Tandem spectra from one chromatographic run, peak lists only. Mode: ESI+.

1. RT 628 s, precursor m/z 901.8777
strong (>30%): 578.5208 602.5203 577.5167 604.5359 628.5353 884.7743 601.5172
medium (5-30%): 600.5052 603.5327 627.5321 606.5508 580.5336 599.5002 605.5484 866.7616 552.5056 579.5294 339.2880

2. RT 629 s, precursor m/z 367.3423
strong (>30%): 367.3375
medium (5-30%): 241.1940 279.0909 145.1011
weak (<5%): 131.0878 199.1537 88.1095 187.1418 263.0210 262.1908 89.1149 130.1635 227.1843 116.1421 109.0987 95.0869 280.0960 259.2369

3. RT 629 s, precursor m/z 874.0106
strong (>30%): 576.5032 575.5042 600.4994 856.7414 599.4989 574.4921
medium (5-30%): 602.5239 601.5190 573.4856 577.5213 578.5346 578.5021 600.5328 243.2007 313.2670
weak (<5%): 552.4958 314.2731 576.5478

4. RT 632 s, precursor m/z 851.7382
strong (>30%): 578.5220 552.5064 577.5186 551.5027
medium (5-30%): 550.4907 580.5315
weak (<5%): 549.4867 606.5523 579.5319

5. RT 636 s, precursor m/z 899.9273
strong (>30%): 882.7654 602.5214 600.5044 601.5189 599.4998 578.5146
medium (5-30%): 604.5357 577.5136 626.5175 882.8669 625.5225 598.4907 576.5042 600.5957 784.5909 603.5427 600.6223 602.6126

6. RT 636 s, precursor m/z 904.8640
strong (>30%): 605.5417 604.5379 603.5282 607.5579 602.5226 606.5536
medium (5-30%): 887.7970 601.5184 631.5613 575.5029 630.5517
weak (<5%): 579.5252 578.5229 577.5133 869.7872 901.9321

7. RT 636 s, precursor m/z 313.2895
strong (>30%): 313.2904 149.0239 91.0565
medium (5-30%): 205.0830 123.1202 145.1059 217.2020 159.1135
weak (<5%): 257.2214 119.0835 107.0854 187.1440 229.1984 201.1634 161.1311 121.1020 95.0920 93.0714

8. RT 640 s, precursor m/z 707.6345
strong (>30%): 59.0630 369.3509
medium (5-30%): 630.5331

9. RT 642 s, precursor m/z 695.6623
strong (>30%): 371.3585 580.5378 370.3557 372.3620
medium (5-30%): 369.3523
weak (<5%): 161.1330 678.6110 275.2618 148.1207 176.1499 244.2149 147.1153

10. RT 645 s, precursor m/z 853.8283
strong (>30%): 580.5367 552.5054 579.5330 551.5004
weak (<5%): 608.5697

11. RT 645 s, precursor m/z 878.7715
strong (>30%): 605.5477 579.5321 577.5168
weak (<5%): 861.7885 607.5635 265.2535 551.5018

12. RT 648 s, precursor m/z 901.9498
strong (>30%): 602.5157 604.5317 601.5175
medium (5-30%): 603.5213 602.6305 884.7587 786.6030 602.6083 884.8915 603.5521 600.5007 884.7910 599.4882 814.6140
weak (<5%): 628.5403 606.5478 628.5245 601.5577

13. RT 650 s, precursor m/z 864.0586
strong (>30%): 590.5563 564.5393 563.5378 589.5537
medium (5-30%): 578.5175 846.7929 577.5205 604.5414
weak (<5%): 603.5247 576.5156 566.5415

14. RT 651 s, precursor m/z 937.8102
strong (>30%): 937.8051 88.1132
weak (<5%): 89.1170 88.0772 624.5080 592.5716 626.5126 934.8820

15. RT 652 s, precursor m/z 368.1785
strong (>30%): 368.1781 187.1433 175.1320
medium (5-30%): 219.2194

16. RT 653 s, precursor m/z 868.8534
strong (>30%): 581.5393 580.5376
medium (5-30%): 579.5320

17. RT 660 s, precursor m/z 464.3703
strong (>30%): 464.3727 74.0983
medium (5-30%): 343.0208 429.0774 447.1242 431.0839 447.0968 341.0198 281.1948
weak (<5%): 223.0737 88.1102 223.0621 207.0349 102.1286

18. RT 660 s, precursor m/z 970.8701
strong (>30%): 970.8687
medium (5-30%): 671.5950 673.6108 601.5155
weak (<5%): 599.5057 603.5306 697.6012 675.6208 953.8495 845.5308 575.4891 649.6041 912.8154 935.7400 672.6423 953.8063 953.8776 935.6796

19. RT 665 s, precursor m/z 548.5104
strong (>30%): 475.4135 419.3518 149.0581
medium (5-30%): 167.0706 107.0502 531.4783 465.2646 531.4877 88.1129
weak (<5%): 163.1088 219.1719 531.4442 205.1188 489.2626

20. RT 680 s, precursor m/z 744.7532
strong (>30%): 744.7601 727.7308 447.4895
medium (5-30%): 603.5355 184.0723 464.5222
weak (<5%): 709.5197 615.6066 464.5095 97.1044 279.2289 447.4166 111.1165 489.4597 125.1319 419.3857 543.5721 298.2638

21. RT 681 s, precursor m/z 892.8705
strong (>30%): 892.8609 619.5996 593.5840
medium (5-30%): 591.5721 875.8422 577.5178 647.6336 827.6612 857.7037 605.5521 621.6161
weak (<5%): 549.4911 563.5410 875.7200 575.3775 607.5654

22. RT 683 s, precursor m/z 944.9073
strong (>30%): 647.6295 645.6144 671.6310
medium (5-30%): 927.8689 601.5159 575.5010 673.6503 369.3479
weak (<5%): 603.5357 643.5976 577.5129 699.6570

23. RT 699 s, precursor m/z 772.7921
strong (>30%): 772.7877 755.7606 475.5230
medium (5-30%): 184.0720 492.5507
weak (<5%): 279.2315 298.2740 571.6222 97.1014 111.1154 307.2669 531.5197 517.5002 83.0868

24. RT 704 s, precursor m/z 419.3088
strong (>30%): 419.3144 149.0235
medium (5-30%): 336.1848 275.1630 293.1756 127.1471 88.1142 71.0872 318.1919 314.9698 359.0283 359.0769 336.2118 89.1175 358.9557 401.3223 332.1872 317.1404

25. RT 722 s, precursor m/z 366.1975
strong (>30%): 279.0933 88.1134 366.1988
medium (5-30%): 201.0454
weak (<5%): 223.1074 324.1915 331.2487

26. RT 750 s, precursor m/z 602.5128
strong (>30%): 602.5166 88.1133
weak (<5%): 88.0771 525.2134 537.2595 555.2627

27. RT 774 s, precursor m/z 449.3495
strong (>30%): 59.0630
medium (5-30%): 389.2534 366.1774 88.1127
weak (<5%): 350.3398 366.2059 366.2367 84.0825

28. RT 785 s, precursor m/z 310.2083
strong (>30%): 293.1756
medium (5-30%): 88.1132 237.1127 227.1737 183.1851 268.1294 84.0827 209.1648 265.1802 268.1671 101.0597 225.1938 166.1225 167.0813 209.1296 275.1671 181.0579 251.1352

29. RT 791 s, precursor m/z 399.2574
strong (>30%): 399.2518 338.9670 256.9647
medium (5-30%): 88.1136 381.3171 299.1611 338.9007 199.0724 234.9036 380.9215
weak (<5%): 382.2101 102.1290 362.9086 173.0984 339.1573 180.9806 339.0369 320.9548

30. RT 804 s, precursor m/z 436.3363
strong (>30%): 436.3404 391.2839 149.0234
medium (5-30%): 419.3152 353.2106 167.0342 88.1126 271.9758 279.1562
weak (<5%): 353.1831 261.1506 353.2304 84.0833 263.0553 71.0872 121.0263 349.1794 348.0172

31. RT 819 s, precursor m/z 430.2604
strong (>30%): 430.2566 88.1132 102.1278
medium (5-30%): 100.1142 344.9866 262.9776
weak (<5%): 347.2011 347.1728 345.0020 309.9514 107.9650 369.9480 309.9203

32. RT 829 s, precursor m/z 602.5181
strong (>30%): 602.5154 88.1131
weak (<5%): 88.0772 525.2200 555.2617 537.2498

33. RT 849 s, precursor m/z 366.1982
strong (>30%): 279.0932 88.1131 366.2014
medium (5-30%): 201.0462
weak (<5%): 223.1080 331.9503 314.9281 296.9144 282.1844

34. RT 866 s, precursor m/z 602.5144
strong (>30%): 602.5156 88.1134
weak (<5%): 88.0766 525.2170 537.2487

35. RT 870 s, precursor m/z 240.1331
strong (>30%): 240.1346 127.0862
medium (5-30%): 180.9771 85.0411 223.1153 198.0892 149.0231 198.1241
weak (<5%): 84.0823 156.0784 223.1392 195.1235 164.0771 157.1346 181.0985 198.1555 163.0762 89.0610

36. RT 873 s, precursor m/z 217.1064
strong (>30%): 217.1052 98.9758 158.0121
medium (5-30%): 175.9845 157.0188 173.0821 155.0699
weak (<5%): 116.1446 115.9638 156.9330 111.0437 157.9737 54.9878 97.9934 133.9743 157.1329 156.9759 135.0016

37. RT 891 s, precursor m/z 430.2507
strong (>30%): 430.2567 88.1131 102.1287
medium (5-30%): 100.1137 344.9910 369.9398 262.9770
weak (<5%): 325.9514 384.3319 88.0787 166.0967 281.9398 345.2348 309.9327 413.3215

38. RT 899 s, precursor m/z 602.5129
strong (>30%): 602.5162 88.1136
medium (5-30%): 88.0771
weak (<5%): 525.2269

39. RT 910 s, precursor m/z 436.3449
strong (>30%): 436.3424 391.2858 149.0233
medium (5-30%): 167.0328 279.1592 419.3122 353.2224 271.9753 88.1133
weak (<5%): 353.1931 376.0241 261.1488 263.0518 71.0877 335.2000 84.0816 349.2264 102.1289

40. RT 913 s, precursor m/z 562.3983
strong (>30%): 562.4008
medium (5-30%): 88.1129
weak (<5%): 359.1686 502.0964 502.1240 502.2198 102.1303 88.0742

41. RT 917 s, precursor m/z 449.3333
strong (>30%): 59.0633
medium (5-30%): 366.2103 350.3445 389.2284
weak (<5%): 389.1080 88.1115

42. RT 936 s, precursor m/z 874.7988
strong (>30%): 874.7858
medium (5-30%): 575.5036 601.5184 577.5179
weak (<5%): 857.7557 787.6012 603.5308 576.5125 839.7537

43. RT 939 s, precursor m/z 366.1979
strong (>30%): 279.0934 88.1129 366.1986
medium (5-30%): 201.0465
weak (<5%): 223.1070 263.0152 282.1805

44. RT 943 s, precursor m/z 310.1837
strong (>30%): 293.1755
medium (5-30%): 88.1144 237.1126 250.2285 209.1225 225.1983 101.0588 183.1889 249.9729 265.1826 292.9621 227.1773 226.1615 209.1632 268.1293 166.1222 250.0845 181.0956

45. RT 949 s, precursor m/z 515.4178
strong (>30%): 515.4137 455.2259 329.2133
medium (5-30%): 143.0160 437.2135 88.1129
weak (<5%): 115.0197 413.2647 347.2157 89.0062 125.1087 55.0201 414.2724 116.1461 102.1287 455.1763 161.0252 455.2582

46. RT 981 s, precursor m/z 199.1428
strong (>30%): 199.1437 157.9744 98.9757 158.0129
medium (5-30%): 98.9624 157.0979 116.9479 180.9792 57.9376 113.9848 115.0497 181.1217
weak (<5%): 54.9891 126.9681 129.1030 88.1133 138.9692 74.0972

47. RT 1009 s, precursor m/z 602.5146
strong (>30%): 602.5142 88.1132
weak (<5%): 88.0769 525.2161 537.2621

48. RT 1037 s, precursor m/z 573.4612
strong (>30%): 573.4628
medium (5-30%): 59.0635
weak (<5%): 513.1915 513.2145 455.2270 538.3300 453.1858 253.9802

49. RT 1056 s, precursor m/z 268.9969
strong (>30%): 251.9690 186.9949 268.9982 104.9929
medium (5-30%): 143.1537 128.9539 227.1348
weak (<5%): 167.9725 105.0288 208.9750 252.0048 144.1604 165.0402 208.9954 107.9678 208.9505 148.9423

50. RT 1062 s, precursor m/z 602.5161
strong (>30%): 602.5162 88.1130
weak (<5%): 88.0769 525.2158 555.2652

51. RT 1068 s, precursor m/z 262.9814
strong (>30%): 262.9817 104.9934
medium (5-30%): 143.0552 203.1129 101.0095 203.0763 180.9786 82.9998 143.0187
weak (<5%): 101.9509 132.1416 142.9764 204.9750 162.0061 105.0286 220.9765 202.9629 203.0346

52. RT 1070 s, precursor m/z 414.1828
strong (>30%): 88.1131
medium (5-30%): 414.1848 102.1285 378.9193 88.0788
weak (<5%): 74.0977 353.9496 164.9202 101.1168 396.1856 369.8425 100.1121 328.8547

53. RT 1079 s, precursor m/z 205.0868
strong (>30%): 145.0513 118.0837 84.9956 169.9678 103.0082 188.1436 186.9906
medium (5-30%): 170.9686 85.0790 187.9984 202.9646 83.9969 145.0068 170.1139 163.0494 187.1035 149.0199 145.0754

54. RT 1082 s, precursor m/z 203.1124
strong (>30%): 82.9989 101.0087 143.0554
medium (5-30%): 203.1154 143.0195 101.9499 111.0067 125.0272 143.0287
weak (<5%): 161.0917 144.0609 59.0638 128.9583

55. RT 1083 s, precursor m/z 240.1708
strong (>30%): 127.0867 240.1677 85.0415 180.9770
medium (5-30%): 198.0835 149.0208 198.1678 223.1187 181.1355 164.0818 198.9983 84.0865 195.1193 98.9637 198.1192 139.0898 195.1269
weak (<5%): 138.9229

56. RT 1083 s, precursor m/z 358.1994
strong (>30%): 341.0951 256.9649
medium (5-30%): 358.2018 229.0439
weak (<5%): 297.9854 165.0704 265.0635 91.0542 98.9771 215.0265 196.9246 136.9226 298.9543 214.9503 152.0618 149.0269

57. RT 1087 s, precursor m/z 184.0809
strong (>30%): 82.9988 143.0541 101.1088 124.0229 184.0819 101.0094
medium (5-30%): 59.0715 84.0781
weak (<5%): 166.1302 101.9474

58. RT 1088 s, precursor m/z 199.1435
strong (>30%): 199.1438 98.9747 157.9737 158.0124 157.0968
medium (5-30%): 180.9801 138.9685 98.9613 116.9471 140.0041 99.0126 57.9381 139.0841 74.9397 97.9950 113.9842 56.9650 85.9449

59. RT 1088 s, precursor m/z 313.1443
strong (>30%): 149.0230 91.0553 313.1433 205.0856
medium (5-30%): 239.0672 294.9332
weak (<5%): 234.9141 271.9406 184.1077 121.0262 65.0401 252.9731

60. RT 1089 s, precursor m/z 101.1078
strong (>30%): 101.1090
medium (5-30%): 59.0637 84.0909 56.0610 55.0575
weak (<5%): 60.0488 83.0863 54.0447

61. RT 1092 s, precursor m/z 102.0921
strong (>30%): 60.0476 102.0926
medium (5-30%): 60.0840 58.0684 74.0984
weak (<5%): 72.0829

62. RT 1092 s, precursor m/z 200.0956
strong (>30%): 98.9759
medium (5-30%): 140.0017 159.0312 158.9960 54.9886
weak (<5%): 71.9535

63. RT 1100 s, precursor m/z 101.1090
strong (>30%): 101.1089 59.0629
medium (5-30%): 84.0902 56.0604 55.0574
weak (<5%): 60.0469 83.0869

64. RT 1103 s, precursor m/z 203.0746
strong (>30%): 82.9991 143.0551 101.0084
medium (5-30%): 143.0165 203.0754 161.0666 125.0272 161.0944 124.0255
weak (<5%): 101.0385 162.0089 59.0633 101.9555 162.0251 102.9671 101.9706 101.9503

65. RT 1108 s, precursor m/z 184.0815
strong (>30%): 82.9985 124.0245 101.0093 143.0559 101.1069
medium (5-30%): 184.0798 84.0826 142.1007 101.9513 114.0949
weak (<5%): 59.0638 143.0217 100.0435 142.9804 142.0667 142.0823 55.9589 84.0069

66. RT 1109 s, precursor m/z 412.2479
strong (>30%): 412.2482 100.1131
medium (5-30%): 83.0871 325.2825
weak (<5%): 307.9994 274.9383 88.1119 370.2283 313.1433 289.9543 232.9162 55.0582 247.9695

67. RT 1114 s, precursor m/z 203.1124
strong (>30%): 82.9993 143.0554 101.0089 203.1118
medium (5-30%): 143.0193 101.9712 128.9526 101.9516
weak (<5%): 161.0931 111.0025 186.1114 102.9692 102.0089 84.0017 102.0958 161.0697 141.0712 98.9781

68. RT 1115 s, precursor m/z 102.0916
strong (>30%): 60.0479 102.0931
medium (5-30%): 60.0838 58.0671 74.0984

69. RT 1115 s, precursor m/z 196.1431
strong (>30%): 154.9758 113.9509 196.1457
medium (5-30%): 112.0511 154.1013 69.9651 71.9416
weak (<5%): 179.0905 73.0254

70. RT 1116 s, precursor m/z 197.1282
strong (>30%): 113.0339 197.1302 155.1140 155.0799 152.9234
medium (5-30%): 141.0939 138.0906 180.1138 169.8941 155.9733 113.9517 137.1105 112.0545
weak (<5%): 179.1132 137.9074

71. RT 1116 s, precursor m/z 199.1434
strong (>30%): 98.9759 157.9726 199.1459 158.0116
medium (5-30%): 140.0027 180.9809 126.9614 57.9374 116.9470 113.9870 140.0339 97.9910 138.9611 54.9885 112.9205 171.1189
weak (<5%): 101.0582 99.0100

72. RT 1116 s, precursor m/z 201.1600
strong (>30%): 201.1620 98.9758 159.9691 99.9799
medium (5-30%): 159.1112 140.0013 141.0411 160.0389 158.9983 100.9586 141.0036 100.0737 54.9913 159.9982 128.9572 159.0313 118.9475 159.1453

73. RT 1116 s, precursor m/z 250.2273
strong (>30%): 250.2258 208.1771 166.1356 124.0861
medium (5-30%): 100.1129 208.1114 171.1346
weak (<5%): 166.1083 208.1471 233.1639 83.0883 59.0668 215.0867 149.0697 88.1107 233.1391 231.9382 215.1250

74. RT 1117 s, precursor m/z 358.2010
strong (>30%): 341.0939 256.9644
medium (5-30%): 358.2056 98.9778 229.0404
weak (<5%): 149.0228 152.0556 313.1419 214.9542 91.0559 297.9868 317.0276 196.9189 247.0568

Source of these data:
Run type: pooled QC
Method: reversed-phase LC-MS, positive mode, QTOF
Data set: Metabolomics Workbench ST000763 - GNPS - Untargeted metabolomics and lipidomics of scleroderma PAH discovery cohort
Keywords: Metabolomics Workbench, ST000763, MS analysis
